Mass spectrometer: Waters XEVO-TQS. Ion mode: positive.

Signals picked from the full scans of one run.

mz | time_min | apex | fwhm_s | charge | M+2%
55.681 | 0.27 | 2.6e6 | 15 | - | -
144.188 | 0.27 | 2.3e6 | 10 | - | -
85.333 | 0.27 | 2.0e6 | 9 | - | -
156.420 | 0.27 | 1.8e6 | 5 | - | -
113.128 | 0.28 | 3.3e6 | 33 | - | -
143.612 | 0.28 | 2.8e6 | 15 | - | -
116.458 | 0.30 | 2.6e6 | 12 | - | -
218.857 | 0.30 | 2.3e6 | 19 | - | -
175.055 | 0.30 | 2.3e6 | 13 | - | -
182.676 | 0.30 | 2.2e6 | 11 | - | -
139.257 | 0.30 | 1.8e6 | 16 | - | -
143.740 | 0.32 | 3.3e6 | 33 | - | -
171.341 | 0.32 | 2.7e6 | 12 | - | -
130.227 | 0.32 | 2.2e6 | 16 | - | -
112.744 | 0.32 | 2.2e6 | 12 | - | -
144.637 | 0.33 | 3.2e6 | 9 | - | -
218.729 | 0.33 | 2.7e6 | 21 | - | -
133.109 | 0.33 | 2.0e6 | 8 | - | -
129.971 | 0.35 | 2.7e6 | 12 | - | -
141.435 | 0.35 | 2.3e6 | 8 | - | -
115.562 | 0.35 | 2.1e6 | 19 | - | -
198.557 | 0.35 | 1.9e6 | 18 | - | -
138.873 | 0.37 | 2.6e6 | 10 | - | -
166.218 | 0.37 | 2.5e6 | 43 | - | -
171.213 | 0.37 | 2.3e6 | 9 | - | -
97.182 | 0.37 | 1.9e6 | 23 | - | -
183.316 | 0.37 | 1.8e6 | 13 | - | -
219.305 | 0.37 | 1.8e6 | 5 | - | -
87.511 | 0.37 | 1.6e6 | 6 | - | -
115.626 | 0.38 | 3.5e6 | 8 | - | -
112.936 | 0.38 | 3.1e6 | 11 | - | -
113.000 | 0.38 | 2.7e6 | 18 | - | -
84.629 | 0.38 | 2.5e6 | 14 | - | -
131.316 | 0.38 | 2.0e6 | 8 | - | -
150.464 | 0.40 | 3.7e6 | 19 | - | -
142.587 | 0.40 | 2.9e6 | 29 | - | -
134.006 | 0.40 | 2.7e6 | 19 | - | -
133.686 | 0.40 | 2.2e6 | 18 | - | -
100.128 | 0.42 | 2.9e6 | 17 | - | -
131.893 | 0.42 | 2.5e6 | 21 | - | -
161.863 | 0.42 | 2.5e6 | 11 | - | -
130.163 | 0.42 | 2.4e6 | 10 | - | -
55.809 | 0.43 | 3.8e6 | 47 | - | -
143.292 | 0.43 | 3.6e6 | 75 | - | -
110.567 | 0.43 | 3.6e6 | 53 | - | -
161.479 | 0.43 | 2.7e6 | 12 | - | -
88.279 | 0.43 | 2.6e6 | 33 | - | -
131.764 | 0.43 | 2.5e6 | 12 | - | -
182.932 | 0.43 | 2.2e6 | 13 | - | -
124.336 | 0.43 | 2.0e6 | 14 | - | -
87.831 | 0.45 | 2.8e6 | 22 | - | -
144.124 | 0.45 | 2.7e6 | 10 | - | -
56.257 | 0.45 | 2.5e6 | 9 | - | -
144.316 | 0.45 | 2.4e6 | 17 | - | -
133.878 | 0.45 | 2.2e6 | 12 | - | -
165.834 | 0.45 | 2.2e6 | 10 | - | -
144.765 | 0.47 | 3.3e6 | 25 | - | -
74.830 | 0.47 | 2.5e6 | 32 | - | -
132.341 | 0.47 | 2.4e6 | 20 | - | -
133.814 | 0.47 | 1.9e6 | 9 | - | -
184.981 | 0.48 | 2.8e6 | 21 | - | -
157.189 | 0.48 | 2.4e6 | 7 | - | -
171.085 | 0.48 | 1.6e6 | 10 | - | -
165.450 | 0.50 | 3.5e6 | 22 | - | -
139.129 | 0.50 | 3.1e6 | 17 | - | -
55.937 | 0.50 | 2.7e6 | 23 | - | -
162.184 | 0.50 | 2.6e6 | 7 | - | -
183.060 | 0.50 | 2.4e6 | 13 | - | -
99.999 | 0.50 | 2.3e6 | 6 | - | -
165.514 | 0.50 | 2.1e6 | 12 | - | -
167.051 | 0.50 | 2.1e6 | 4 | - | -
130.035 | 0.52 | 3.5e6 | 10 | - | -
134.134 | 0.52 | 3.0e6 | 12 | - | -
55.745 | 0.52 | 2.8e6 | 36 | - | -
131.957 | 0.52 | 2.7e6 | 23 | - | -
175.120 | 0.52 | 2.6e6 | 12 | - | -
142.459 | 0.52 | 2.4e6 | 13 | - | -
138.617 | 0.52 | 2.2e6 | 15 | - | -
121.005 | 0.52 | 1.7e6 | 9 | - | -
279.434 | 0.53 | 2.7e6 | 37 | - | -
142.651 | 0.53 | 2.2e6 | 18 | - | -
84.693 | 0.55 | 2.9e6 | 9 | - | -
130.996 | 0.55 | 2.8e6 | 13 | - | -
138.937 | 0.55 | 2.7e6 | 6 | - | -
97.053 | 0.55 | 2.2e6 | 25 | - | -
96.797 | 0.55 | 2.1e6 | 13 | - | -
87.511 | 0.55 | 2.0e6 | 8 | - | -
115.498 | 0.55 | 1.9e6 | 13 | - | -
113.256 | 0.57 | 2.5e6 | 30 | - | -
98.334 | 0.57 | 2.3e6 | 39 | - | -
143.612 | 0.57 | 2.1e6 | 7 | - | -
138.873 | 0.57 | 2.0e6 | 7 | - | -
133.942 | 0.57 | 2.0e6 | 6 | - | -
219.113 | 0.58 | 3.5e6 | 17 | - | -
170.957 | 0.58 | 2.5e6 | 11 | - | -
156.612 | 0.58 | 2.4e6 | 36 | - | -
96.861 | 0.58 | 2.3e6 | 20 | - | -
162.120 | 0.58 | 2.2e6 | 9 | - | -
75.022 | 0.60 | 2.6e6 | 8 | - | -
139.001 | 0.60 | 2.5e6 | 23 | - | -
130.868 | 0.60 | 2.4e6 | 21 | - | -
219.241 | 0.60 | 2.1e6 | 9 | - | -
115.050 | 0.60 | 2.0e6 | 8 | - | -
166.154 | 0.62 | 2.9e6 | 7 | - | -
129.715 | 0.62 | 2.6e6 | 13 | - | -
112.872 | 0.62 | 2.4e6 | 19 | - | -
84.629 | 0.62 | 2.3e6 | 8 | - | -
133.173 | 0.62 | 2.0e6 | 11 | - | -
87.703 | 0.64 | 3.5e6 | 48 | - | -
144.188 | 0.64 | 3.3e6 | 29 | - | -
159.366 | 0.64 | 2.5e6 | 18 | - | -
116.330 | 0.64 | 2.4e6 | 8 | - | -
218.921 | 0.64 | 2.2e6 | 18 | - | -
161.671 | 0.64 | 1.7e6 | 9 | - | -
199.390 | 0.65 | 2.7e6 | 11 | - | -
131.829 | 0.65 | 2.7e6 | 10 | - | -
85.333 | 0.65 | 2.2e6 | 9 | - | -
130.163 | 0.65 | 2.2e6 | 7 | - | -
173.903 | 0.65 | 2.2e6 | 7 | - | -
131.636 | 0.65 | 2.1e6 | 10 | - | -
98.270 | 0.67 | 3.3e6 | 72 | - | -
183.252 | 0.67 | 2.6e6 | 15 | - | -
140.666 | 0.69 | 2.6e6 | 10 | - | -
165.770 | 0.69 | 2.4e6 | 21 | - | -
162.056 | 0.69 | 2.3e6 | 13 | - | -
99.871 | 0.69 | 2.3e6 | 9 | - | -
142.395 | 0.69 | 2.2e6 | 9 | - | -
198.814 | 0.70 | 3.5e6 | 72 | - | -
127.666 | 0.70 | 2.8e6 | 61 | - | -
148.607 | 0.70 | 2.6e6 | 20 | - | -
166.090 | 0.70 | 2.5e6 | 25 | - | -
198.622 | 0.70 | 2.4e6 | 11 | - | -
118.444 | 0.70 | 2.3e6 | 10 | - | -
130.740 | 0.70 | 2.1e6 | 9 | - | -
96.989 | 0.70 | 2.1e6 | 4 | - | -
143.804 | 0.70 | 1.9e6 | 10 | - | -
87.895 | 0.72 | 2.9e6 | 52 | - | -
144.573 | 0.72 | 2.8e6 | 18 | - | -
218.793 | 0.72 | 2.4e6 | 10 | - | -
133.878 | 0.72 | 2.4e6 | 12 | - | -
99.935 | 0.72 | 2.3e6 | 24 | - | -
119.212 | 0.74 | 2.0e6 | 6 | - | -
143.356 | 0.74 | 2.0e6 | 5 | - | -
143.676 | 0.75 | 3.7e6 | 17 | - | -
199.454 | 0.75 | 3.4e6 | 20 | - | -
97.566 | 0.75 | 3.2e6 | 21 | - | -
116.266 | 0.75 | 3.1e6 | 17 | - | -
144.637 | 0.75 | 2.9e6 | 26 | - | -
115.626 | 0.75 | 2.8e6 | 51 | - | -
185.110 | 0.75 | 2.7e6 | 5 | - | -
156.804 | 0.75 | 2.7e6 | 8 | - | -
143.612 | 0.75 | 2.5e6 | 10 | - | -
165.514 | 0.75 | 2.4e6 | 14 | - | -
140.730 | 0.75 | 2.4e6 | 9 | - | -
133.237 | 0.75 | 2.4e6 | 10 | - | -
97.053 | 0.75 | 2.2e6 | 7 | - | -
183.509 | 0.77 | 3.0e6 | 42 | - | -
166.154 | 0.77 | 2.8e6 | 12 | - | -
124.336 | 0.77 | 2.8e6 | 31 | - | -
101.985 | 0.77 | 2.3e6 | 12 | - | -
123.503 | 0.77 | 2.2e6 | 21 | - | -
167.307 | 0.77 | 2.1e6 | 6 | - | -
155.844 | 0.77 | 1.9e6 | 10 | - | -
177.489 | 0.79 | 3.3e6 | 12 | - | -
165.450 | 0.79 | 2.9e6 | 29 | - | -
145.341 | 0.79 | 2.9e6 | 40 | - | -
142.459 | 0.79 | 2.4e6 | 10 | - | -
87.831 | 0.79 | 2.4e6 | 16 | - | -
133.942 | 0.79 | 2.2e6 | 11 | - | -
156.420 | 0.79 | 1.8e6 | 5 | - | -
134.134 | 0.80 | 2.7e6 | 13 | - | -
60.484 | 0.80 | 2.1e6 | 6 | - | -
112.936 | 0.80 | 2.0e6 | 17 | - | -
144.252 | 0.82 | 3.3e6 | 16 | - | -
156.740 | 0.82 | 2.5e6 | 34 | - | -
105.891 | 0.82 | 1.8e6 | 8 | - | -
148.543 | 0.84 | 3.1e6 | 49 | - | -
84.629 | 0.84 | 2.3e6 | 8 | - | -
112.808 | 0.84 | 2.3e6 | 19 | - | -
130.099 | 0.84 | 2.2e6 | 7 | - | -
131.636 | 0.84 | 1.9e6 | 8 | - | -
104.162 | 0.84 | 1.9e6 | 7 | - | -
134.198 | 0.84 | 1.8e6 | 7 | - | -
184.469 | 0.85 | 3.9e6 | 20 | - | -
132.277 | 0.85 | 3.0e6 | 16 | - | -
141.307 | 0.85 | 3.0e6 | 28 | - | -
131.060 | 0.85 | 2.8e6 | 20 | - | -
131.252 | 0.85 | 2.3e6 | 17 | - | -
166.538 | 0.85 | 1.9e6 | 12 | - | -
143.996 | 0.87 | 3.6e6 | 32 | - | -
183.188 | 0.87 | 3.2e6 | 19 | - | -
129.971 | 0.87 | 3.0e6 | 14 | - | -
157.189 | 0.87 | 2.9e6 | 22 | - | -
132.021 | 0.87 | 2.8e6 | 25 | - | -
144.124 | 0.87 | 2.5e6 | 26 | - | -
97.182 | 0.87 | 2.5e6 | 14 | - | -
132.085 | 0.87 | 2.4e6 | 6 | - | -
139.065 | 0.87 | 2.4e6 | 7 | - | -
132.981 | 0.87 | 2.2e6 | 12 | - | -
88.279 | 0.87 | 2.2e6 | 4 | - | -
